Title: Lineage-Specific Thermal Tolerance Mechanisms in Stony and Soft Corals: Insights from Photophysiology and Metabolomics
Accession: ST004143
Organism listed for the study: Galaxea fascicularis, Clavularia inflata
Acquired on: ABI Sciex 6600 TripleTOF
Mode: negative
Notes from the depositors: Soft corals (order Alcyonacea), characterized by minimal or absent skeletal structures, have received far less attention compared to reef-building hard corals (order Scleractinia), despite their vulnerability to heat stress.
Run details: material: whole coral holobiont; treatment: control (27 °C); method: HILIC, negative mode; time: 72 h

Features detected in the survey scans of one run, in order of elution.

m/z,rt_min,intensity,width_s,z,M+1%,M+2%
228.033,5.62,2.7e3,3,-,-,-
442.164,5.62,2.2e3,5,-,-,-
337.040,5.62,2.0e3,4,-,-,-
230.017,5.62,1.8e3,5,-,-,-
352.122,5.62,1.7e3,6,-,-,-
516.316,5.62,1.6e3,6,-,-,-
88.040,5.63,2.4e4,4,1,3,-
130.061,5.63,2.3e4,4,1,5,-
283.111,5.63,2.1e4,4,1,12,-
212.052,5.63,5.0e3,4,1,20,19
468.107,5.63,2.5e3,3,-,-,-
204.086,5.63,2.2e3,5,-,-,-
241.089,5.63,2.2e3,4,-,-,-
713.415,5.63,1.8e3,3,-,-,-
397.008,5.64,5.0e3,3,-,-,-
454.161,5.64,3.2e3,6,1,18,-
325.993,5.64,1.6e3,2,-,-,-
290.070,5.65,4.9e3,4,-,-,-
148.006,5.65,3.3e3,3,-,-,-
165.018,5.66,2.1e4,4,1,8,-
121.029,5.66,1.3e4,4,1,9,-
259.129,5.66,1.2e4,4,1,11,-
309.020,5.66,3.7e3,4,-,-,-
142.087,5.67,3.4e3,4,-,-,-
128.035,5.67,1.6e3,11,-,-,-
227.048,5.70,8.5e3,3,1,13,6
245.059,5.70,7.7e3,3,-,-,-
152.036,5.70,4.1e3,8,-,-,-
179.051,5.70,4.1e3,5,-,-,-
285.027,5.70,3.4e3,10,-,-,-
243.017,5.72,1.8e3,3,-,-,-
187.108,5.73,1.6e4,4,1,8,-
130.051,5.73,8.9e3,7,1,7,-
259.012,5.73,3.5e3,4,-,-,-
241.092,5.73,3.3e3,4,-,-,-
232.093,5.73,2.8e3,3,-,-,-
146.081,5.74,2.0e4,4,1,8,-
220.118,5.74,1.7e4,4,1,9,-
195.050,5.74,7.3e3,14,-,-,-
222.098,5.74,5.6e3,4,-,-,-
160.097,5.74,4.8e3,4,-,-,-
101.024,5.74,4.3e3,4,-,-,-
262.128,5.74,2.0e3,3,-,-,-
225.098,5.75,4.6e3,3,-,-,-
186.088,5.76,1.1e4,4,-,-,-
118.050,5.76,5.6e3,6,-,-,-
248.076,5.77,4.2e3,3,-,-,-
258.181,5.77,3.3e3,8,1,9,-
168.077,5.77,2.3e3,4,-,-,-
191.055,5.77,2.0e3,4,-,-,-
221.060,5.77,1.8e3,3,-,-,-
196.108,5.78,7.1e3,5,1,10,-
93.045,5.78,4.8e3,4,-,-,-
365.133,5.78,4.8e3,7,1,26,-
137.035,5.78,4.0e3,4,-,-,-
407.153,5.78,3.7e3,2,-,-,-
421.169,5.78,3.0e3,3,-,-,-
109.040,5.78,1.9e3,4,-,-,-
60.993,5.79,6.7e3,25,-,-,-
149.071,5.80,8.5e3,4,1,8,-
325.095,5.80,3.1e3,4,-,-,-
585.212,5.80,2.0e3,4,-,-,-
161.055,5.80,2.0e3,3,-,-,-
179.979,5.81,7.9e3,4,1,6,9
225.088,5.81,4.6e3,4,-,-,-
265.079,5.81,2.6e3,6,-,-,-
148.007,5.81,2.4e3,3,-,-,-
167.081,5.81,2.1e3,5,-,-,-
567.199,5.81,2.0e3,4,-,-,-
323.096,5.81,1.8e3,9,-,-,-
399.051,5.82,4.1e3,4,-,-,-
316.050,5.82,3.7e3,4,-,-,-
421.028,5.82,3.1e3,3,-,-,-
259.102,5.82,2.4e3,4,-,-,-
339.034,5.83,6.0e3,4,-,-,-
157.123,5.83,1.9e3,24,-,-,-
158.045,5.85,2.3e4,4,1,6,-
61.989,5.85,1.3e4,19,-,-,-
265.146,5.85,7.1e3,23,1,14,-
404.101,5.85,6.6e3,4,1,13,-
386.091,5.85,3.7e3,5,1,16,32
275.076,5.85,1.7e3,7,-,-,-
337.903,5.86,6.0e3,23,-,-,-
339.901,5.86,3.0e3,22,-,-,-
602.347,5.86,2.2e3,4,-,-,-
302.072,5.86,1.8e3,3,-,-,-
212.066,5.86,1.7e3,7,-,-,-
305.086,5.86,1.6e3,9,-,-,-
277.084,5.87,3.7e3,3,-,-,-
194.904,5.87,3.1e3,3,-,-,-
341.107,5.88,7.9e3,4,-,-,-
180.027,5.88,2.5e3,4,-,-,-
222.914,5.88,1.7e3,3,-,-,-
264.925,5.88,1.7e3,3,-,-,-
204.912,5.88,1.7e3,2,-,-,-
122.967,5.89,7.8e3,3,-,-,-
272.920,5.89,4.6e3,3,-,-,-
166.956,5.89,3.2e3,3,-,-,-
354.918,5.89,3.0e3,3,-,-,-
240.962,5.89,2.6e3,3,-,-,-
264.977,5.89,1.7e3,3,-,-,-
376.904,5.90,3.0e4,3,-,-,-
400.865,5.90,2.8e4,3,-,-,-
334.894,5.90,2.2e4,3,-,-,-
416.895,5.90,2.0e4,3,-,-,-
612.792,5.90,1.6e4,3,-,-,-
440.857,5.90,1.5e4,3,-,-,-
506.828,5.90,1.3e4,3,-,-,-
824.719,5.90,1.1e4,3,-,-,-
718.754,5.90,8.3e3,3,-,-,-
546.820,5.90,8.1e3,3,-,-,-
930.680,5.90,6.3e3,3,-,-,-
840.749,5.90,6.0e3,3,-,-,-
652.785,5.90,5.2e3,3,-,-,-
100.985,5.90,3.2e3,4,-,-,-
1012.683,5.90,3.1e3,3,-,-,-
241.016,5.90,2.7e3,3,-,-,-
460.879,5.90,2.5e3,2,-,-,-
162.959,5.90,2.4e3,3,-,-,-
428.981,5.90,2.3e3,3,-,-,-
306.987,5.90,2.2e3,3,-,-,-
356.900,5.90,2.2e3,2,-,-,-
322.963,5.90,2.0e3,3,-,-,-
620.828,5.90,1.9e3,2,-,-,-
256.994,5.90,1.7e3,3,-,-,-
458.905,5.91,3.0e4,3,-,-,-
498.898,5.91,1.8e4,3,-,-,-
482.866,5.91,1.7e4,3,-,-,-
164.977,5.91,1.7e4,6,-,-,-
588.829,5.91,1.2e4,3,-,-,-
670.832,5.91,1.1e4,3,-,-,-
522.859,5.91,1.0e4,3,-,-,-
604.862,5.91,8.9e3,5,-,-,-
694.794,5.91,7.4e3,2,-,-,-
628.822,5.91,7.4e3,3,-,-,-
882.760,5.91,6.6e3,3,-,-,-
776.797,5.91,5.3e3,3,-,-,-
710.824,5.91,5.2e3,3,-,-,-
287.974,5.91,4.8e3,4,-,-,-
734.785,5.91,4.6e3,3,-,-,-
988.723,5.91,4.4e3,3,-,-,-
323.019,5.91,4.2e3,4,-,-,-
1094.687,5.91,4.0e3,3,-,-,-
800.758,5.91,3.8e3,3,-,-,-
405.020,5.91,3.5e3,4,-,-,-
144.974,5.91,3.0e3,3,-,-,-
370.980,5.91,2.5e3,3,-,-,-
906.719,5.91,2.4e3,3,-,-,-
338.995,5.91,2.3e3,5,-,-,-
1004.755,5.91,1.9e3,3,-,-,-
540.908,5.92,3.2e4,4,1,12,-
646.868,5.92,2.2e4,5,-,-,-
580.900,5.92,2.2e4,4,1,30,-
564.868,5.92,1.8e4,4,-,-,-
686.865,5.92,1.2e4,3,-,-,-
752.834,5.92,1.0e4,4,-,-,-
76.970,5.92,9.6e3,30,-,-,-
470.992,5.92,6.6e3,4,-,-,-
874.830,5.92,5.8e3,3,-,-,-
552.993,5.92,5.7e3,6,-,-,-
858.798,5.92,5.0e3,3,-,-,-
299.004,5.92,5.0e3,15,-,-,-
654.897,5.92,4.8e3,9,-,-,-
695.888,5.92,3.5e3,3,-,-,-
592.984,5.92,1.9e3,3,-,-,-
744.903,5.93,2.7e4,5,-,-,-
728.874,5.93,2.3e4,4,1,16,-
662.902,5.93,2.3e4,4,1,62,-
646.872,5.93,1.7e4,5,-,-,-
247.983,5.93,1.4e4,6,-,-,-
283.026,5.93,1.2e4,14,-,-,-
768.865,5.93,1.2e4,4,1,42,-
850.870,5.93,1.1e4,4,1,61,-
834.839,5.93,9.3e3,3,-,-,-
998.841,5.93,8.9e3,4,-,-,-
916.838,5.93,8.4e3,3,-,-,-
716.898,5.93,7.8e3,3,-,-,-
683.904,5.93,6.9e3,4,-,-,-
330.988,5.93,6.3e3,4,-,-,-
589.922,5.93,5.8e3,2,-,-,-
1038.830,5.93,5.5e3,3,-,-,-
642.902,5.93,5.4e3,3,-,-,-
792.826,5.93,5.0e3,3,-,-,-
956.833,5.93,4.9e3,4,-,-,-
568.969,5.93,4.7e3,6,-,-,-
245.996,5.93,4.4e3,11,-,-,-
717.005,5.93,4.3e3,3,-,-,-
871.883,5.93,4.3e3,2,-,-,-
360.023,5.93,3.3e3,4,-,-,-
178.087,5.93,3.1e3,3,-,-,-
590.961,5.93,2.7e3,3,-,-,-
826.907,5.94,2.8e4,10,-,-,-
810.874,5.94,2.5e4,4,1,18,-
745.910,5.94,2.2e4,4,1,27,-
610.927,5.94,1.5e4,4,-,-,-
630.928,5.94,1.5e4,4,-,-,-
787.915,5.94,1.5e4,9,-,-,-
932.870,5.94,1.2e4,4,1,73,-
806.909,5.94,1.1e4,4,-,-,-
839.897,5.94,1.1e4,6,-,-,-
765.908,5.94,9.8e3,2,-,-,-
569.929,5.94,9.1e3,4,-,-,-
369.977,5.94,8.9e3,13,-,-,-
1014.877,5.94,8.2e3,9,-,-,-
757.894,5.94,7.5e3,4,-,-,-
652.433,5.94,5.6e3,4,-,-,-
912.877,5.94,5.1e3,2,-,-,-
705.412,5.94,4.6e3,8,-,-,-
425.996,5.94,4.5e3,3,-,-,-
463.007,5.94,4.4e3,9,-,-,-
528.927,5.94,4.3e3,3,-,-,-
495.939,5.94,3.3e3,3,-,-,-
892.877,5.95,3.2e4,5,1,27,-
712.931,5.95,2.4e4,2,-,-,-
618.946,5.95,2.4e4,5,-,-,-
651.931,5.95,2.0e4,8,-,-,-
577.947,5.95,1.5e4,4,-,-,-
142.995,5.95,1.0e4,10,-,-,-
798.895,5.95,8.8e3,5,-,-,-
260.088,5.95,8.7e3,4,-,-,-
524.964,5.95,8.5e3,7,-,-,-
693.433,5.95,7.3e3,6,-,-,-
619.447,5.95,7.2e3,8,-,-,-
724.903,5.95,6.8e3,5,-,-,-
327.998,5.95,5.8e3,9,-,-,-
660.448,5.95,5.3e3,8,-,-,-
507.993,5.95,5.2e3,8,-,-,-
1027.858,5.95,4.1e3,4,-,-,-
650.973,5.95,3.4e3,6,-,-,-
640.449,5.96,1.3e4,7,-,-,-
880.900,5.96,1.2e4,6,-,-,-
1080.849,5.96,1.2e4,4,-,-,-
671.930,5.96,1.1e4,9,-,-,-
682.956,5.96,1.1e4,10,-,-,-
156.027,5.96,1.1e4,10,-,-,-
365.028,5.96,8.2e3,13,-,-,-
320.031,5.96,7.8e3,6,-,-,-
1162.849,5.96,3.9e3,8,-,-,-
840.402,5.96,3.8e3,4,-,-,-
560.973,5.96,3.5e3,3,-,-,-
679.965,5.96,3.3e3,5,-,-,-
974.880,5.97,3.2e4,9,1,22,-
782.948,5.97,3.2e4,6,-,-,-
990.909,5.97,2.7e4,9,-,-,-
1056.885,5.97,2.7e4,7,-,-,-
753.929,5.97,2.4e4,7,-,-,-
1072.914,5.97,2.3e4,6,-,-,-
775.433,5.97,2.0e4,6,-,-,-
921.896,5.97,1.6e4,7,-,-,-
1044.904,5.97,1.5e4,5,-,-,-
764.948,5.97,1.3e4,5,-,-,-
742.450,5.97,1.1e4,7,-,-,-
970.916,5.97,8.7e3,5,-,-,-
905.968,5.97,8.7e3,6,-,-,-
402.032,5.97,8.7e3,6,-,-,-
888.917,5.97,8.4e3,7,-,-,-
566.041,5.97,8.0e3,6,-,-,-
701.448,5.97,7.9e3,7,-,-,-
836.428,5.97,6.7e3,6,-,-,-
795.433,5.97,6.3e3,6,-,-,-
746.414,5.97,5.5e3,7,-,-,-
409.998,5.97,3.8e3,4,-,-,-
794.933,5.98,2.4e4,7,-,-,-
1130.955,5.98,2.1e4,6,-,-,-
712.925,5.98,1.9e4,5,-,-,-
939.437,5.98,1.9e4,4,-,-,-
1179.882,5.98,1.4e4,4,-,-,-
1154.919,5.98,1.2e4,4,-,-,-
1011.929,5.98,1.1e4,6,-,-,-
952.919,5.98,9.8e3,8,-,-,-
828.415,5.98,9.4e3,5,2,66,-
910.918,5.98,9.1e3,7,-,-,-
783.453,5.98,7.9e3,6,-,-,-
1097.893,5.98,7.8e3,2,2,74,-
1168.899,5.98,6.4e3,4,-,-,-
1093.931,5.98,5.9e3,7,-,-,-
1150.868,5.98,5.8e3,6,-,-,-
742.952,5.98,4.4e3,7,-,-,-
716.993,5.98,3.5e3,6,-,-,-
546.471,5.98,3.1e3,6,-,-,-
827.914,5.99,2.9e4,7,1,21,-
816.435,5.99,2.3e4,6,2,55,-
628.473,5.99,2.1e4,7,2,39,-
857.436,5.99,1.9e4,6,2,77,-
545.965,5.99,1.7e4,6,-,-,-
821.499,5.99,1.3e4,4,-,-,-
587.469,5.99,1.0e4,6,-,-,-
730.469,5.99,9.9e3,6,-,-,-
594.980,5.99,9.5e3,6,-,-,-
373.006,5.99,7.5e3,7,-,-,-
730.999,5.99,7.3e3,2,-,-,-
590.002,5.99,6.7e3,6,-,-,-
291.005,5.99,6.6e3,6,-,-,-
918.434,5.99,4.9e3,6,-,-,-
1068.869,5.99,4.1e3,6,-,-,-
657.488,5.99,3.8e3,5,-,-,-
1035.886,5.99,3.7e3,7,-,-,-
127.001,5.99,3.3e3,9,-,-,-
763.454,6.00,2.8e4,6,1,12,-
565.961,6.00,2.7e4,7,-,-,-
835.931,6.00,2.6e4,7,-,-,-
1138.881,6.00,2.5e4,6,1,36,-
1061.939,6.00,2.5e4,4,-,-,-
886.458,6.00,2.5e4,4,2,67,-
628.467,6.00,2.3e4,6,-,-,-
874.471,6.00,1.7e4,2,2,55,-
1102.943,6.00,1.7e4,4,1,40,-
635.985,6.00,1.6e4,6,-,-,-
734.432,6.00,1.4e4,7,-,-,-
996.976,6.00,1.4e4,3,-,-,-
864.947,6.00,1.4e4,5,-,-,-
689.464,6.00,1.3e4,4,-,-,-
917.937,6.00,1.1e4,6,-,-,-
1033.426,6.00,1.1e4,4,-,-,-
1074.423,6.00,1.0e4,4,-,-,-
553.985,6.00,9.9e3,7,-,-,-
958.923,6.00,9.3e3,6,-,-,-
929.919,6.00,9.0e3,7,-,-,-
811.969,6.00,8.8e3,4,-,-,-
1074.911,6.00,8.6e3,4,-,-,-
1057.880,6.00,7.4e3,8,-,-,-
1086.395,6.00,7.3e3,3,-,-,-
537.012,6.00,5.8e3,6,-,-,-
963.399,6.00,5.7e3,6,2,84,-
534.981,6.00,5.7e3,7,-,-,-
1139.396,6.00,4.6e3,4,2,199,-
865.453,6.00,4.5e3,4,-,-,-
823.954,6.01,3.2e4,6,-,-,-
804.454,6.01,3.0e4,6,2,83,-
792.476,6.01,2.9e4,4,-,-,-
845.458,6.01,2.8e4,5,-,-,-
722.451,6.01,2.7e4,6,-,-,-
1155.923,6.01,2.4e4,4,-,-,-
681.452,6.01,2.4e4,6,-,-,-
1115.923,6.01,2.3e4,6,-,-,-
927.460,6.01,2.1e4,5,-,-,-
1131.963,6.01,1.9e4,4,-,-,-
898.434,6.01,1.9e4,6,2,67,-
833.473,6.01,1.9e4,4,2,52,-
980.440,6.01,1.8e4,4,-,-,-
1003.904,6.01,1.7e4,4,-,-,-
1085.897,6.01,1.6e4,5,-,-,-
962.902,6.01,1.6e4,6,1,30,-
864.957,6.01,1.5e4,5,-,-,-
673.022,6.01,1.5e4,7,-,-,-
140.575,6.01,1.5e4,9,-,-,-
739.494,6.01,1.5e4,3,-,-,-
780.492,6.01,1.5e4,3,2,126,-
648.468,6.01,1.5e4,6,-,-,-
951.419,6.01,1.4e4,5,-,-,-
1021.448,6.01,1.4e4,4,-,-,-
1062.439,6.01,1.3e4,4,-,-,-
304.056,6.01,1.2e4,6,-,-,-
1143.943,6.01,1.2e4,3,-,-,-
1009.463,6.01,1.2e4,4,-,-,-
910.418,6.01,1.2e4,6,-,-,-
862.492,6.01,1.1e4,3,-,-,-
1167.906,6.01,1.0e4,4,-,-,-
385.796,6.01,1.0e4,6,-,-,-
1156.424,6.01,1.0e4,4,-,-,-
718.028,6.01,8.1e3,2,-,-,-
824.446,6.01,7.9e3,4,-,-,-
850.014,6.01,7.7e3,3,-,-,-
1004.404,6.01,7.6e3,6,-,-,-
1127.891,6.01,7.3e3,5,-,-,-
549.275,6.01,6.5e3,5,-,-,-
982.902,6.01,6.1e3,7,-,-,-
701.015,6.01,5.6e3,2,-,-,-
381.005,6.01,3.4e3,13,-,-,-
409.681,6.01,3.2e3,7,-,-,-
492.002,6.01,3.2e3,9,-,-,-
770.969,6.02,2.1e4,6,-,-,-
992.420,6.02,1.7e4,4,-,-,-
1025.997,6.02,1.5e4,4,-,-,-
1197.424,6.02,1.4e4,2,2,92,-
447.031,6.02,1.1e4,9,-,-,-
992.909,6.02,1.0e4,3,-,-,-
921.906,6.02,9.5e3,4,-,-,-
869.417,6.02,8.7e3,7,-,-,-
1045.899,6.02,8.4e3,5,-,-,-
676.983,6.02,8.4e3,5,-,-,-
504.969,6.02,8.0e3,6,-,-,-
607.466,6.02,7.9e3,7,-,-,-
619.013,6.02,7.1e3,5,-,-,-
467.537,6.02,6.9e3,5,-,-,-
1115.415,6.02,6.5e3,4,-,-,-
1168.414,6.02,6.0e3,4,-,-,-
484.035,6.02,6.0e3,7,-,-,-
672.000,6.02,5.9e3,8,-,-,-
754.431,6.02,5.3e3,7,-,-,-
222.316,6.02,5.1e3,7,-,-,-
1132.465,6.02,5.1e3,4,-,-,-
343.921,6.02,4.2e3,6,-,-,-
529.033,6.02,3.7e3,11,-,-,-
876.932,6.03,2.1e4,7,-,-,-
616.985,6.03,1.0e4,9,-,-,-
630.937,6.03,8.6e3,4,-,-,-
599.448,6.03,6.4e3,7,-,-,-
1052.922,6.03,6.0e3,5,-,-,-
1096.872,6.03,5.4e3,8,-,-,-
